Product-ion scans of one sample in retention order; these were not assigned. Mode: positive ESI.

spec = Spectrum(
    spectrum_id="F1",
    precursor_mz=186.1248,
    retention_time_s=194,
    masses=[99.0619, 123.1146, 128.9368, 134.0062, 145.1025, 149.0926, 163.1133, 168.1198],
    heights=[4, 19, 20, 10, 29, 25, 100, 16]
)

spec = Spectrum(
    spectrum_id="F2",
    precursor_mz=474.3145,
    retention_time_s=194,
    masses=[104.0413, 133.0856, 159.0774, 170.0762, 277.0951, 279.1819, 285.9544, 288.0482, 321.0647, 364.9543, 366.1941, 389.9783, 390.2498, 427.2698, 449.9316, 457.3017, 471.7454, 472.2678],
    heights=[39, 36, 47, 42, 30, 31, 36, 32, 32, 29, 53, 29, 35, 77, 29, 100, 50, 39]
)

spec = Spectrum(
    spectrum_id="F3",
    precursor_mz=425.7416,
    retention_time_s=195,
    masses=[89.0598, 113.0621, 131.0675, 133.0863, 134.0897, 155.0952, 161.0669, 175.0985, 177.1138, 221.1397, 232.1311, 287.1771, 363.1743, 406.2534, 406.7470, 407.7550, 414.7560, 417.2479],
    heights=[54, 14, 18, 93, 18, 11, 14, 12, 100, 45, 20, 13, 17, 28, 12, 11, 19, 48]
)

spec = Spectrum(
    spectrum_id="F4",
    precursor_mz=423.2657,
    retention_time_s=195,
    masses=[87.0472, 89.0586, 110.0545, 133.0854, 134.0868, 177.1133, 206.0967, 221.1393, 222.1421, 274.1741, 406.2455, 406.7509, 414.7691, 415.2583, 416.2681, 417.2425, 417.7441, 421.2218],
    heights=[8, 33, 8, 100, 10, 42, 9, 24, 10, 8, 25, 27, 30, 17, 7, 38, 9, 11]
)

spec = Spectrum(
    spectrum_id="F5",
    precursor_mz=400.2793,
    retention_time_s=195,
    masses=[89.0580, 117.0920, 133.0859, 147.0996, 161.1169, 167.0721, 177.1152, 190.0990, 241.1990, 249.1481, 253.0048, 301.1353, 329.1843, 340.2521, 383.2653, 384.1258, 384.2667, 385.2715],
    heights=[47, 27, 52, 23, 28, 21, 34, 28, 21, 21, 21, 32, 25, 29, 100, 26, 71, 26]
)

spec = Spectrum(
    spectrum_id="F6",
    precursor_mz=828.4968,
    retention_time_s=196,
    masses=[133.0829, 147.0820, 178.1138, 253.1253, 381.2625, 483.2129, 513.1517, 514.1565, 560.8379, 601.2393, 605.8943, 659.1262, 670.7906, 705.4405, 731.6528, 739.2164, 812.4805, 828.5042],
    heights=[18, 10, 7, 13, 12, 8, 8, 13, 8, 13, 10, 10, 8, 7, 8, 9, 10, 100]
)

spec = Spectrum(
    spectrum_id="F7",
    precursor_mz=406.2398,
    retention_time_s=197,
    masses=[89.0580, 100.9463, 133.0865, 177.1142, 194.0514, 195.1011, 239.1473, 296.1826, 325.0266, 326.2341, 344.2480, 344.9664, 362.2578, 370.2004, 371.2109, 386.1976, 401.8161, 404.2292],
    heights=[100, 43, 85, 96, 46, 39, 37, 34, 37, 33, 39, 38, 43, 29, 27, 40, 52, 30]
)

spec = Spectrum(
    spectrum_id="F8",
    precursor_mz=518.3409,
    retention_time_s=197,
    masses=[103.0764, 133.0805, 161.0953, 177.1100, 191.1261, 216.1565, 234.1439, 253.1692, 283.1710, 319.1357, 443.2836, 474.2981, 492.2973, 498.3287, 501.3266, 502.3250, 510.0117, 516.3011],
    heights=[33, 26, 20, 46, 21, 31, 22, 25, 20, 27, 27, 29, 22, 25, 100, 35, 22, 28]
)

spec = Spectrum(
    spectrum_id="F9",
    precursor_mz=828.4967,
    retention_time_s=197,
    masses=[89.0587, 111.0825, 139.1113, 200.1013, 215.1562, 217.0853, 303.1128, 355.9356, 361.1785, 437.0553, 454.7879, 539.7269, 545.1404, 553.1265, 581.0016, 612.8152, 724.1474, 816.9587],
    heights=[66, 83, 56, 69, 59, 86, 61, 100, 87, 66, 91, 68, 64, 61, 69, 75, 63, 79]
)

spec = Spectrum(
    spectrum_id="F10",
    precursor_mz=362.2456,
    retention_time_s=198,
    masses=[76.0391, 93.0715, 109.1007, 137.1283, 149.1295, 155.0665, 172.0919, 185.1868, 191.1716, 205.1392, 233.1867, 251.1981, 269.2224, 281.2315, 308.2183, 326.2309, 327.2379, 344.2445],
    heights=[12, 5, 8, 4, 6, 5, 4, 4, 5, 4, 7, 14, 4, 5, 16, 100, 15, 17]
)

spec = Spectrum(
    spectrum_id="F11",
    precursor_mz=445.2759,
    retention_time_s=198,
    masses=[89.0602, 90.0666, 133.0863, 135.1038, 174.0691, 175.0913, 177.1144, 200.1292, 221.1376, 320.1816, 384.2350, 427.2884, 428.2613, 428.7543, 436.7767, 437.2756, 439.2474, 439.7585],
    heights=[25, 14, 100, 7, 6, 10, 19, 8, 24, 6, 9, 37, 31, 14, 24, 7, 16, 7]
)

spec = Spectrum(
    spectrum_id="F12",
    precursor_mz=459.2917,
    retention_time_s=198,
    masses=[103.0309, 118.0381, 133.0879, 134.0917, 177.1062, 221.1424, 231.1248, 256.1125, 259.0206, 309.1863, 344.1916, 351.2028, 353.2087, 428.2902, 438.2635, 450.8051, 457.7249, 459.2908],
    heights=[55, 49, 52, 43, 49, 100, 58, 82, 42, 52, 49, 73, 44, 56, 43, 82, 62, 43]
)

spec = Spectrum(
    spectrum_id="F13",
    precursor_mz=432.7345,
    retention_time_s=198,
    masses=[103.0381, 131.0744, 133.0876, 147.0642, 157.0619, 164.1085, 177.1024, 213.0338, 221.1381, 228.1181, 228.9583, 229.2253, 263.0995, 335.9189, 379.0338, 394.0693, 397.2292, 417.6805],
    heights=[23, 20, 14, 17, 27, 21, 22, 31, 54, 100, 16, 12, 17, 27, 14, 23, 24, 19]
)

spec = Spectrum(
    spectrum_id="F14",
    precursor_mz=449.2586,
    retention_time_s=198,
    masses=[89.0585, 103.0283, 115.0750, 131.0705, 133.0858, 177.1119, 189.0594, 222.1438, 232.1282, 347.1611, 355.2243, 361.1761, 372.2624, 375.2019, 437.2699, 439.2600, 439.7504, 447.2435],
    heights=[100, 21, 17, 20, 49, 47, 25, 17, 35, 13, 13, 18, 16, 12, 16, 34, 38, 22]
)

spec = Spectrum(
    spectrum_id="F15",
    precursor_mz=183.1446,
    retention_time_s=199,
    masses=[97.9676, 141.9581, 156.1380, 156.1723, 157.1412, 159.9678],
    heights=[5, 5, 100, 4, 14, 3]
)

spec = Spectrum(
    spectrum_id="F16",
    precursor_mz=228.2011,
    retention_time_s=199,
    masses=[128.9504, 149.0550, 165.0373, 170.9845, 183.1497, 184.1530, 185.1538, 186.9486, 211.1022, 211.1538, 217.7641, 228.2037],
    heights=[26, 17, 38, 32, 81, 67, 26, 12, 36, 35, 8, 100]
)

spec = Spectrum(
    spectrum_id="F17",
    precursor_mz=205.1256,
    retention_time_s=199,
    masses=[102.0825, 178.1220, 179.0667],
    heights=[41, 51, 100]
)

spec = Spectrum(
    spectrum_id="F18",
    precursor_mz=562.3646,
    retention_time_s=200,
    masses=[89.0609, 110.0681, 133.0877, 164.9256, 193.0479, 219.1568, 239.1899, 254.1436, 335.2045, 389.2047, 391.0203, 422.0953, 425.2781, 434.0335, 447.9465, 545.3517, 548.3969, 560.3610],
    heights=[36, 35, 88, 36, 38, 35, 42, 41, 43, 34, 36, 41, 42, 32, 44, 100, 33, 49]
)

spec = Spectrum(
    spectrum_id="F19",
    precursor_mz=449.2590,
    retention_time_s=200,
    masses=[89.0585, 133.0864, 193.0499, 194.0549, 195.0569, 200.1274, 228.1301, 237.0757, 238.0780, 276.1569, 285.1171, 325.1251, 356.1808, 395.2297, 413.1855, 431.1923, 432.1964, 447.2549],
    heights=[13, 24, 100, 10, 7, 7, 8, 64, 9, 12, 10, 20, 9, 9, 8, 48, 18, 15]
)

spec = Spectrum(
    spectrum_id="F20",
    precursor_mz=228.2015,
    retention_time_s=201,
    masses=[105.9337, 113.0778, 142.9896, 149.0771, 183.1499, 212.0806],
    heights=[11, 23, 26, 7, 100, 21]
)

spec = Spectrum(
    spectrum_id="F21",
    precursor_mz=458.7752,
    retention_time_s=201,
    masses=[89.0605, 133.0860, 155.0962, 161.1160, 177.1125, 178.1180, 182.0262, 199.1230, 221.1366, 243.1512, 265.1647, 309.1947, 384.2454, 414.7617, 441.2800, 450.2721, 457.2028, 457.2305],
    heights=[56, 100, 8, 9, 52, 16, 9, 13, 28, 16, 21, 8, 9, 9, 17, 10, 11, 17]
)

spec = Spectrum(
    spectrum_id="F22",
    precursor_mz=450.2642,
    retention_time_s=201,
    masses=[89.0585, 133.0853, 133.1127, 134.0893, 146.0890, 175.0360, 177.1112, 193.0476, 194.0540, 199.1280, 221.1334, 238.0809, 265.1605, 320.6926, 351.2000, 391.7256, 431.1903, 450.2707],
    heights=[36, 100, 15, 18, 12, 12, 48, 46, 18, 13, 14, 20, 18, 15, 13, 15, 25, 36]
)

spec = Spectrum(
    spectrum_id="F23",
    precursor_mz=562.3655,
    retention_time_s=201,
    masses=[86.0923, 152.1055, 183.1245, 191.1266, 228.1290, 237.0783, 241.1085, 251.0646, 260.1875, 279.0764, 312.1157, 319.0897, 436.2956, 542.3445, 545.3652, 546.3525, 560.1953, 560.3373],
    heights=[51, 42, 71, 37, 60, 38, 49, 49, 61, 46, 41, 37, 42, 59, 100, 38, 52, 40]
)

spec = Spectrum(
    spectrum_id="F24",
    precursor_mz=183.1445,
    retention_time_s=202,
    masses=[97.9668, 107.0864, 115.9792, 140.9943, 141.9619, 142.9563, 143.9575, 149.0656, 151.0659, 156.1146, 156.1394, 157.1330, 159.9680, 161.1015, 162.0160, 167.1091],
    heights=[7, 10, 15, 9, 30, 8, 10, 11, 20, 9, 100, 10, 30, 62, 11, 12]
)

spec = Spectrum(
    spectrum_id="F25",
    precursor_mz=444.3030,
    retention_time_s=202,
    masses=[81.0670, 103.0742, 133.0882, 147.1041, 175.1329, 191.1298, 212.0071, 249.1656, 315.1582, 338.2304, 339.0073, 367.0522, 369.2420, 399.2464, 403.0999, 427.2859, 428.2866, 442.2898],
    heights=[28, 36, 65, 33, 28, 31, 26, 23, 18, 18, 20, 26, 17, 26, 19, 100, 62, 25]
)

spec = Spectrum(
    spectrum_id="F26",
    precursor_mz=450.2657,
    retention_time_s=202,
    masses=[89.0564, 133.0864, 151.0969, 155.0948, 193.0467, 233.0875, 254.0809, 265.1642, 283.1789, 311.1721, 323.1812, 345.2141, 370.0614, 398.1727, 400.7150, 430.2377, 444.2276, 450.2698],
    heights=[82, 74, 48, 88, 100, 31, 48, 49, 41, 52, 37, 37, 40, 36, 41, 37, 33, 61]
)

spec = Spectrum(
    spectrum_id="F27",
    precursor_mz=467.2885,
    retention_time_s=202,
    masses=[89.0564, 90.9219, 103.0397, 131.0701, 133.0858, 134.0873, 147.0650, 164.1087, 174.0880, 177.1093, 178.1114, 195.1256, 199.0982, 228.1289, 353.2177, 423.2190, 458.7937, 461.2569],
    heights=[100, 28, 99, 33, 59, 42, 29, 43, 31, 45, 27, 34, 27, 27, 29, 34, 70, 35]
)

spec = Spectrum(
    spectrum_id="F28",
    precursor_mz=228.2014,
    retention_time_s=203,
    masses=[156.1338, 156.1692, 167.1053, 184.7969, 213.0915],
    heights=[47, 82, 68, 28, 100]
)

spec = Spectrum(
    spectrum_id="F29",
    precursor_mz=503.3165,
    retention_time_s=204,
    masses=[173.0663, 177.1134, 193.0448, 195.1208, 204.1020, 249.1330, 309.2351, 353.0666, 371.2250, 407.8094, 424.2515, 452.2105, 455.0330, 478.2350, 495.3199, 495.8134, 496.8216, 500.8651],
    heights=[41, 100, 55, 41, 44, 48, 51, 43, 42, 47, 57, 41, 45, 58, 58, 58, 43, 40]
)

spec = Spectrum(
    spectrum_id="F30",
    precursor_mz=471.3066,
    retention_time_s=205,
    masses=[103.0744, 133.0825, 136.0061, 161.0943, 177.1094, 193.0473, 221.1408, 227.0833, 228.1157, 245.0133, 261.1823, 309.1891, 332.8189, 366.1713, 406.2859, 437.2668, 438.2965, 462.7596],
    heights=[30, 23, 28, 24, 100, 34, 40, 30, 29, 24, 29, 23, 29, 29, 24, 34, 29, 24]
)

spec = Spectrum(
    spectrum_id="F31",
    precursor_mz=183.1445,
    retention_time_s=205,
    masses=[141.9618, 143.0909, 143.1157, 156.1336, 159.9663, 161.1042, 162.0686],
    heights=[100, 64, 34, 5, 52, 16, 30]
)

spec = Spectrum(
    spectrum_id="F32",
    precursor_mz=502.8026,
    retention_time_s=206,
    masses=[89.0593, 101.0635, 133.0858, 134.0914, 177.1124, 205.1039, 221.1357, 222.1416, 230.1535, 243.1528, 283.1685, 350.0247, 353.2240, 389.7003, 472.2535, 494.2949, 494.8143, 501.2517],
    heights=[27, 10, 87, 11, 100, 10, 19, 11, 10, 18, 11, 10, 11, 12, 11, 19, 10, 31]
)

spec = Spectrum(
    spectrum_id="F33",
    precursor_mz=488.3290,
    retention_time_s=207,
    masses=[133.0881, 143.1053, 147.1031, 177.1143, 191.1279, 235.1135, 235.1491, 261.1297, 287.1582, 307.2184, 317.1370, 385.2045, 397.2436, 465.2360, 469.3052, 471.3201, 472.3239, 480.6845],
    heights=[89, 29, 45, 85, 35, 31, 29, 31, 28, 28, 31, 28, 30, 52, 30, 100, 72, 31]
)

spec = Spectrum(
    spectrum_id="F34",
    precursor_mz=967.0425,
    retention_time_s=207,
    masses=[150.0551, 245.1014, 333.0641, 335.0586, 337.1029, 349.0198, 518.2731, 590.0099, 640.1255, 784.3959, 907.5447, 922.0085, 923.0134, 923.9970, 934.0164, 961.4944, 963.9648, 965.4868],
    heights=[7, 5, 18, 7, 5, 7, 8, 6, 6, 5, 7, 100, 24, 6, 6, 9, 6, 6]
)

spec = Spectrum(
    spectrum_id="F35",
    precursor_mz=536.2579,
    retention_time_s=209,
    masses=[89.0488, 103.0745, 133.0852, 134.1081, 175.0957, 177.1132, 193.0490, 237.0766, 333.0630, 407.1072, 485.3076, 519.2449, 520.2524, 523.0726, 524.8257, 526.3571, 527.3062, 533.3726],
    heights=[9, 12, 32, 8, 8, 25, 93, 38, 100, 10, 8, 57, 31, 9, 11, 8, 18, 11]
)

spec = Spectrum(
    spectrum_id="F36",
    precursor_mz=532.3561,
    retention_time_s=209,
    masses=[87.0419, 103.0361, 124.0803, 133.0864, 178.1135, 193.0493, 213.1317, 235.1538, 239.1607, 300.1577, 307.2101, 343.9139, 351.1820, 515.3413, 519.2554, 524.3323, 524.8243, 530.3569],
    heights=[11, 24, 14, 100, 22, 47, 11, 10, 11, 14, 11, 12, 14, 42, 19, 11, 14, 19]
)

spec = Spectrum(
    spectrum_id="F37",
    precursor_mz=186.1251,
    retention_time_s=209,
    masses=[93.0749, 127.0499, 127.0945, 128.0954, 130.1228, 145.1067, 146.0992, 163.1164, 168.1014, 169.0997, 181.1248],
    heights=[15, 15, 15, 9, 14, 29, 10, 100, 16, 14, 25]
)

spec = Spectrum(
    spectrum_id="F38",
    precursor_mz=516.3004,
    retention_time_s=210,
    masses=[87.0459, 89.0605, 90.0654, 101.0578, 103.0718, 103.0835, 129.1406, 133.0851, 177.1090, 221.1445, 222.1380, 239.1602, 333.0602, 351.0949, 395.2499, 437.0441, 472.3642, 499.3093],
    heights=[24, 69, 24, 27, 36, 26, 29, 25, 66, 100, 22, 30, 41, 26, 23, 27, 22, 30]
)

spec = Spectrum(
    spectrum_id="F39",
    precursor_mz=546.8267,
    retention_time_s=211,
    masses=[86.0446, 89.0621, 124.0801, 133.0856, 144.0755, 176.0978, 177.1124, 177.2021, 221.1425, 223.1252, 236.9562, 239.1505, 252.1787, 265.1652, 317.7090, 327.2076, 545.2980, 546.8345],
    heights=[20, 52, 22, 94, 21, 20, 100, 20, 56, 24, 22, 42, 31, 51, 20, 24, 37, 49]
)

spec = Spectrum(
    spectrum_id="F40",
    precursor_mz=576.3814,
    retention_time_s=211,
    masses=[133.0885, 145.0932, 228.1332, 235.0087, 237.0893, 277.1739, 293.2137, 305.1564, 331.6583, 332.9881, 360.1780, 367.1805, 425.2723, 512.1079, 558.7833, 559.3773, 560.3777, 574.3744],
    heights=[27, 38, 28, 26, 32, 28, 60, 24, 28, 26, 26, 24, 27, 30, 27, 100, 33, 57]
)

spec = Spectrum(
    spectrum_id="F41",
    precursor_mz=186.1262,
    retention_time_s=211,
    masses=[80.0505, 123.1131, 127.0928, 128.0916, 129.0854, 145.1057, 146.9014, 151.1499, 163.1143, 181.1223, 181.9476, 186.1289],
    heights=[18, 16, 28, 15, 8, 56, 7, 16, 56, 15, 7, 100]
)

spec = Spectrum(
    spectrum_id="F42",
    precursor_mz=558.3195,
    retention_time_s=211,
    masses=[89.0566, 117.0904, 133.0832, 133.1229, 134.0903, 177.1105, 178.1279, 228.1246, 268.1845, 323.2017, 342.1932, 352.0774, 375.0511, 426.2905, 538.3324, 555.1379, 555.2003, 556.2034],
    heights=[39, 16, 81, 13, 15, 100, 14, 15, 14, 27, 15, 20, 16, 23, 13, 16, 36, 25]
)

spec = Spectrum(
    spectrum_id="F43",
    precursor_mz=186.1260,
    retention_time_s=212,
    masses=[98.9714, 107.0512, 117.9328, 118.9757, 127.0934, 127.9715, 130.1183, 139.1093, 145.1031, 158.1178, 163.1146, 163.9658, 164.1167, 168.0990, 168.1423, 181.9510],
    heights=[11, 13, 19, 15, 33, 10, 16, 11, 43, 13, 100, 14, 67, 11, 13, 10]
)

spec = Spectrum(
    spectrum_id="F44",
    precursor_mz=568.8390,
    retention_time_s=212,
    masses=[89.0604, 102.0670, 133.0851, 134.0863, 177.1143, 221.1409, 243.1569, 245.9818, 286.2131, 295.6899, 296.2010, 309.1882, 353.2090, 517.3126, 560.3263, 566.2705, 566.2996, 567.2992],
    heights=[59, 17, 100, 13, 85, 35, 21, 12, 12, 36, 13, 13, 13, 12, 18, 17, 21, 67]
)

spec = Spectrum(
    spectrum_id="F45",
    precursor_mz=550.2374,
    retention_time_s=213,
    masses=[74.9676, 113.9652, 133.0832, 145.1104, 200.1307, 205.0508, 237.0755, 246.9841, 264.1581, 315.0948, 321.1851, 355.2396, 419.1192, 420.6899, 493.3087, 516.0765, 539.8083, 541.2955],
    heights=[80, 63, 83, 83, 67, 74, 63, 86, 72, 55, 63, 65, 100, 88, 99, 64, 55, 80]
)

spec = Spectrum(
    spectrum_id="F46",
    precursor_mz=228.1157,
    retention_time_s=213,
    masses=[111.1121, 187.9626],
    heights=[100, 61]
)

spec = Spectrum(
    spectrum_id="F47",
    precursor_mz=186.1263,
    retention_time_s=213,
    masses=[84.0436, 127.0928, 139.1085, 142.0909, 143.1184, 145.1024, 145.9399, 146.0998, 159.0274, 161.9051, 161.9702, 163.1158, 163.9415, 164.1154, 164.1318, 169.1131, 181.1228],
    heights=[26, 26, 21, 19, 15, 76, 18, 21, 11, 11, 11, 100, 15, 11, 9, 14, 26]
)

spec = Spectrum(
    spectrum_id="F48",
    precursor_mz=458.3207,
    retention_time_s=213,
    masses=[103.0813, 115.0749, 147.1001, 161.1130, 177.1146, 205.1438, 210.1205, 233.0779, 273.1844, 307.2059, 321.2374, 383.2705, 421.2795, 441.2650, 441.3059, 442.3123, 443.2042, 456.3047],
    heights=[21, 11, 15, 13, 11, 22, 13, 12, 13, 11, 12, 11, 12, 13, 100, 26, 14, 13]
)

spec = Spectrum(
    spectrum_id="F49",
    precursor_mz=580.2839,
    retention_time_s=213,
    masses=[89.0609, 124.0739, 133.0841, 134.0906, 175.0941, 177.1123, 194.0571, 210.1123, 237.0774, 325.1284, 405.1924, 477.6870, 563.2728, 568.8511, 569.3459, 577.8890, 578.3727, 580.2918],
    heights=[26, 23, 64, 27, 21, 57, 32, 18, 25, 19, 19, 28, 27, 26, 19, 21, 23, 100]
)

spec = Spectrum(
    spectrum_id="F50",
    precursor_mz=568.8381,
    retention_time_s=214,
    masses=[87.0408, 133.0463, 133.0859, 175.0987, 177.1157, 179.1284, 241.0437, 243.1522, 251.1644, 252.1648, 252.2025, 321.1118, 358.1386, 425.0984, 468.1998, 531.2745, 566.3661, 567.3309],
    heights=[17, 19, 100, 22, 29, 16, 15, 15, 18, 19, 16, 14, 14, 13, 15, 15, 19, 23]
)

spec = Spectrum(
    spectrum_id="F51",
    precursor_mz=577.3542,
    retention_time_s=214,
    masses=[87.0459, 101.0608, 103.0343, 133.0852, 177.1137, 193.0500, 206.1546, 221.1371, 228.1178, 237.0762, 261.1293, 353.2081, 365.1798, 411.2271, 415.2441, 569.3527, 569.8456, 574.2859],
    heights=[26, 30, 23, 66, 100, 68, 22, 40, 31, 25, 23, 27, 27, 28, 26, 23, 23, 26]
)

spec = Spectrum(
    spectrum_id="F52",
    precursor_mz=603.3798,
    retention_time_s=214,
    masses=[117.0879, 133.0903, 177.1120, 221.1334, 266.1644, 287.6892, 288.1396, 296.6975, 318.6977, 324.2164, 325.0028, 339.2305, 375.2006, 393.2128, 428.7885, 593.3481, 593.8372, 601.8552],
    heights=[35, 44, 93, 65, 33, 31, 32, 38, 34, 31, 32, 40, 46, 44, 36, 100, 31, 64]
)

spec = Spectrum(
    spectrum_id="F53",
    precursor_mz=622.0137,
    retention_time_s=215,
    masses=[133.0899, 175.0964, 177.1091, 193.0517, 199.0970, 237.0797, 244.9308, 247.9433, 289.9476, 352.9678, 393.9779, 477.9895, 502.8937, 603.4019, 607.2978, 608.2928, 620.3600, 620.4161],
    heights=[13, 11, 19, 19, 9, 22, 10, 13, 12, 9, 20, 14, 10, 18, 21, 11, 9, 100]
)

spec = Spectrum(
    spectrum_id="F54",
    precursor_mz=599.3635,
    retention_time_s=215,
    masses=[83.0575, 87.0462, 89.0609, 124.0882, 133.0825, 177.1135, 178.1122, 210.1134, 265.1653, 316.6922, 347.1448, 375.1998, 393.1929, 480.1848, 504.1139, 590.8632, 591.3643, 593.3336],
    heights=[29, 29, 100, 29, 46, 44, 43, 28, 34, 28, 28, 28, 34, 35, 27, 73, 68, 37]
)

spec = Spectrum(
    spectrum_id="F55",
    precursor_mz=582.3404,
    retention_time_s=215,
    masses=[89.0709, 114.0629, 133.0904, 155.0993, 177.1138, 199.1239, 218.1366, 237.0732, 265.1579, 278.1703, 287.1880, 309.1852, 323.1684, 383.9225, 453.2649, 575.8329, 579.3383, 580.3177],
    heights=[26, 28, 94, 29, 100, 62, 24, 30, 25, 26, 32, 48, 31, 29, 26, 47, 28, 32]
)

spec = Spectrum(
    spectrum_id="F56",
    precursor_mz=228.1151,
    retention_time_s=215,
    masses=[111.1177, 183.1501],
    heights=[100, 42]
)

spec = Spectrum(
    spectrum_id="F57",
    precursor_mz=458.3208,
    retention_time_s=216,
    masses=[103.0393, 117.0900, 133.0870, 147.1030, 177.1119, 219.1165, 219.1594, 223.1594, 281.2010, 307.2174, 359.1097, 384.1245, 386.1205, 417.1461, 441.3068, 442.2821, 442.3195, 454.9271],
    heights=[18, 9, 16, 28, 11, 11, 11, 9, 10, 11, 16, 13, 12, 9, 100, 10, 30, 9]
)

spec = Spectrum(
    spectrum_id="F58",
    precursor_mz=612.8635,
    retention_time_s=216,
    masses=[87.0435, 115.0772, 133.0880, 134.0882, 177.1117, 179.1092, 265.1676, 283.1824, 309.1972, 318.1992, 327.1996, 353.2209, 361.7296, 393.7428, 411.1202, 415.1810, 423.2273, 611.3279],
    heights=[30, 27, 52, 36, 100, 29, 29, 35, 64, 27, 26, 25, 30, 34, 25, 27, 30, 66]
)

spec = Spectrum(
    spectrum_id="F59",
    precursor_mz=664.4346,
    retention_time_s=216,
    masses=[133.0858, 134.0863, 177.1102, 191.1039, 220.1408, 221.1470, 259.1127, 263.1270, 326.0865, 394.9818, 469.2983, 562.1138, 586.2128, 592.1423, 612.3397, 622.0233, 623.0370, 647.4175],
    heights=[45, 19, 28, 25, 19, 29, 23, 22, 20, 21, 20, 21, 20, 24, 19, 100, 19, 42]
)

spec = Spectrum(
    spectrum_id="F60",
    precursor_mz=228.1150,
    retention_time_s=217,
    masses=[113.0536],
    heights=[100]
)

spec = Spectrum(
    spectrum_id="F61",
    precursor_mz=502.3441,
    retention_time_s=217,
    masses=[89.0615, 103.0771, 116.0803, 147.1010, 157.0965, 161.1217, 195.1178, 227.0870, 228.1140, 241.0999, 293.1953, 331.1964, 353.1848, 366.1893, 395.2119, 485.3309, 486.3460, 500.3531],
    heights=[34, 38, 12, 31, 18, 34, 12, 14, 14, 14, 21, 15, 15, 15, 14, 100, 27, 23]
)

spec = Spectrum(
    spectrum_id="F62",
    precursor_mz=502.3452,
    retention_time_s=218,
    masses=[101.0582, 177.1097, 191.1239, 205.1402, 209.0842, 217.1607, 249.1772, 266.0562, 277.0936, 307.2054, 313.1726, 366.2562, 369.2516, 485.3305, 486.3068, 486.3358, 500.3275, 500.8301],
    heights=[8, 7, 7, 11, 7, 7, 11, 7, 7, 8, 8, 7, 13, 100, 9, 10, 9, 10]
)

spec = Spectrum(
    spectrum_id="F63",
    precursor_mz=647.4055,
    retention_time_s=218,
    masses=[89.0610, 131.0698, 133.0843, 177.1124, 188.0984, 193.0199, 271.1575, 284.1884, 463.2743, 549.8167, 556.3153, 623.0121, 637.8766, 638.3717, 645.2491, 645.3367, 645.3917, 645.8792],
    heights=[100, 45, 92, 77, 30, 32, 39, 33, 35, 33, 44, 38, 48, 40, 35, 49, 30, 86]
)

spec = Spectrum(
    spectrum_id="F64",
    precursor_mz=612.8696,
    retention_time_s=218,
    masses=[89.0599, 133.0857, 159.0885, 174.0761, 177.1119, 201.1170, 221.1383, 278.0677, 303.1541, 309.1806, 317.7092, 343.1808, 349.0627, 353.2048, 369.1222, 373.2231, 460.0243, 558.5395],
    heights=[54, 100, 24, 21, 59, 22, 52, 21, 20, 22, 29, 23, 20, 25, 36, 21, 24, 29]
)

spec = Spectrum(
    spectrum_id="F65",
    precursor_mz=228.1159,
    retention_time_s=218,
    masses=[105.9317, 137.1357, 139.9676, 169.1122, 191.9268, 194.9821, 228.1193],
    heights=[5, 12, 10, 13, 11, 7, 100]
)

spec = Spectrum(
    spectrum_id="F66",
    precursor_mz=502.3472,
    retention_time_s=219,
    masses=[83.0202, 89.0573, 91.0725, 103.0744, 104.0797, 133.0833, 148.1127, 151.9791, 161.1176, 197.1283, 210.1157, 222.8502, 226.1035, 293.1951, 307.2088, 318.8625, 351.2364, 485.3375],
    heights=[19, 24, 21, 20, 21, 18, 18, 23, 16, 20, 24, 19, 18, 19, 17, 17, 35, 100]
)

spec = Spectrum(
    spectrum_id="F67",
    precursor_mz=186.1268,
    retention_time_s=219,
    masses=[128.9678, 133.0963, 143.9536, 145.1032, 158.1115, 163.0885, 163.1166, 181.1268],
    heights=[33, 19, 3, 100, 18, 19, 75, 74]
)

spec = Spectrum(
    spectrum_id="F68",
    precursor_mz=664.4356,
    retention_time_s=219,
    masses=[89.0584, 103.0402, 133.0851, 177.1098, 193.0509, 215.1410, 237.0750, 243.1534, 307.2153, 355.0097, 363.2913, 622.0285, 623.0196, 647.3362, 647.4161, 650.3395, 657.4010, 662.4221],
    heights=[35, 25, 35, 33, 53, 23, 77, 22, 21, 21, 22, 100, 23, 21, 72, 21, 21, 24]
)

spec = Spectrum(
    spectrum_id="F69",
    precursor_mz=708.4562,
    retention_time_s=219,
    masses=[104.0510, 133.0811, 150.9790, 159.9973, 177.1096, 190.0179, 289.1437, 339.2065, 379.0441, 522.2935, 553.0698, 554.4710, 593.1687, 641.3271, 646.5367, 681.1874, 705.4044, 706.3494],
    heights=[56, 80, 53, 50, 98, 51, 65, 47, 46, 47, 67, 50, 57, 55, 60, 100, 54, 53]
)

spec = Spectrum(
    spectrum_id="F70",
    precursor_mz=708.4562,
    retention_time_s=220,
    masses=[129.1120, 131.1083, 133.0867, 177.1115, 193.1240, 235.1513, 271.1864, 315.2124, 409.0435, 436.8815, 471.1148, 475.2332, 679.4346, 691.4521, 692.4564, 692.4927, 705.3800, 706.4586],
    heights=[33, 34, 100, 74, 34, 28, 28, 44, 31, 29, 35, 31, 32, 39, 42, 49, 30, 42]
)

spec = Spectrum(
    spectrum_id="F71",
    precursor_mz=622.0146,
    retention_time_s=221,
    masses=[133.0845, 164.9581, 217.1046, 231.1358, 248.9242, 252.9400, 263.9404, 274.9328, 337.2155, 393.9672, 436.2172, 455.9819, 477.9900, 500.8647, 535.1243, 540.0048, 612.8851, 620.4150],
    heights=[100, 56, 55, 63, 57, 58, 58, 60, 55, 67, 54, 56, 58, 82, 57, 70, 55, 86]
)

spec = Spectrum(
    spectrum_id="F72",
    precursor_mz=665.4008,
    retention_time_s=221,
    masses=[89.0607, 113.0563, 133.0871, 177.1111, 178.1149, 221.1432, 232.1352, 237.1384, 238.0792, 279.1761, 315.1856, 351.0434, 400.2069, 433.5321, 525.2798, 622.0270, 651.3110, 659.9095],
    heights=[29, 13, 56, 33, 14, 31, 17, 16, 20, 14, 12, 14, 16, 13, 12, 100, 17, 14]
)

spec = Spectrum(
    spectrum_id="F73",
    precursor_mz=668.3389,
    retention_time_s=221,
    masses=[89.0599, 124.0849, 133.0842, 151.0763, 226.9208, 237.0763, 265.1674, 320.0354, 325.1229, 375.7425, 405.1619, 406.0514, 560.8439, 622.0302, 651.3065, 660.8798, 665.4200, 665.4681],
    heights=[56, 16, 72, 17, 17, 28, 16, 15, 17, 16, 20, 16, 19, 100, 20, 16, 18, 15]
)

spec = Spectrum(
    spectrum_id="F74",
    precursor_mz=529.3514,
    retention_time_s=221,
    masses=[103.0755, 131.0825, 147.1025, 148.1078, 164.9118, 178.1232, 205.1397, 222.1436, 226.0777, 235.1610, 249.1724, 281.1951, 293.1901, 354.2267, 395.1344, 451.1296, 526.3964, 527.2281],
    heights=[61, 78, 100, 62, 78, 66, 69, 62, 66, 56, 55, 58, 60, 65, 65, 61, 85, 56]
)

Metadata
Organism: Homo sapiens
Instrument: maXis
Preparation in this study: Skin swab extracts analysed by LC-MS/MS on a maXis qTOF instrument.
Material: skin swab extract
Title: skin swabs
Repository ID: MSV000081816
